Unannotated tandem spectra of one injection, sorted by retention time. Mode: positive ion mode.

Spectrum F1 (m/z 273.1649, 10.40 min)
m/z 146.058 | 74 / 151.072 | 87 / 153.091 | 85 / 159.068 | 145 / 167.138 | 61 / 172.075 | 61 / 172.114 | 64 / 174.057 | 61 / 175.058 | 131 / 190.096 | 60 / 230.135 | 61 / 231.096 | 92 / 273.166 | 999

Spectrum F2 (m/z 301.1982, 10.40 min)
m/z 108.091 | 62 / 125.060 | 70 / 173.097 | 59 / 184.074 | 68 / 187.150 | 56 / 188.068 | 103 / 212.239 | 62 / 244.137 | 56 / 299.183 | 118 / 301.197 | 999

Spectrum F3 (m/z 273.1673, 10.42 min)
m/z 130.065 | 67 / 146.062 | 69 / 147.070 | 61 / 149.078 | 86 / 157.089 | 59 / 159.068 | 126 / 172.077 | 57 / 175.055 | 137 / 186.111 | 58 / 188.069 | 59 / 198.054 | 67 / 199.092 | 58 / 212.125 | 55 / 232.064 | 146 / 240.145 | 54 / 255.182 | 67 / 273.166 | 999

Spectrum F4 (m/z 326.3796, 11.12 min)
m/z 71.085 | 63 / 186.223 | 218 / 187.224 | 35 / 200.129 | 39 / 200.240 | 44 / 213.053 | 39 / 227.087 | 38 / 326.380 | 999

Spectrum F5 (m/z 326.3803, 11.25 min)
m/z 127.014 | 14 / 140.973 | 17 / 142.968 | 15 / 145.102 | 15 / 157.081 | 17 / 181.084 | 15 / 184.206 | 62 / 186.222 | 135 / 187.224 | 39 / 245.960 | 18 / 326.379 | 999

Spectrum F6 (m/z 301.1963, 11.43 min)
m/z 91.054 | 56 / 99.082 | 51 / 117.068 | 61 / 159.116 | 68 / 160.072 | 57 / 175.060 | 49 / 202.050 | 54 / 240.229 | 59 / 255.161 | 48 / 301.197 | 999

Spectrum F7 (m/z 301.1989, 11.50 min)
m/z 110.070 | 50 / 189.170 | 45 / 240.236 | 65 / 259.157 | 43 / 301.198 | 999

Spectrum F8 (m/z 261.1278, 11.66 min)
m/z 104.049 | 114 / 146.059 | 159 / 147.067 | 232 / 158.059 | 143 / 159.063 | 89 / 174.031 | 96 / 175.059 | 999 / 183.096 | 109 / 189.075 | 214 / 261.130 | 357

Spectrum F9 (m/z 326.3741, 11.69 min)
m/z 85.098 | 14 / 98.982 | 19 / 151.032 | 16 / 157.085 | 13 / 181.081 | 17 / 183.061 | 14 / 186.220 | 141 / 187.222 | 24 / 188.224 | 13 / 190.027 | 16 / 193.093 | 17 / 253.138 | 16 / 266.002 | 24 / 326.373 | 999

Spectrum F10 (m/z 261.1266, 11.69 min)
m/z 130.066 | 113 / 147.075 | 152 / 175.058 | 999 / 176.066 | 145 / 181.077 | 95

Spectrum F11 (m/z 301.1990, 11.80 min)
m/z 91.054 | 65 / 102.091 | 54 / 202.100 | 65 / 217.102 | 106 / 218.110 | 58 / 240.238 | 65 / 255.156 | 108 / 301.198 | 999

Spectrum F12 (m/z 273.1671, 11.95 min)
m/z 146.062 | 53 / 159.068 | 80 / 172.076 | 68 / 175.063 | 74 / 230.141 | 106 / 232.061 | 195 / 233.022 | 47 / 256.155 | 57 / 273.167 | 999

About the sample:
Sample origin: Pseudomonas aeruginosa
Instrument: impact
Porcine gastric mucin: none
Medium: SCFM1 artificial sputum medium
Time: 72 h
Strain: PAO1
Setting: static 24-well plate, 37 C
Project: Artificial Sputum Medium Formulation Impacts Psuedomonas aeruginosa Chemotype
Tags: artificial sputum medium, ASM, Biofilm
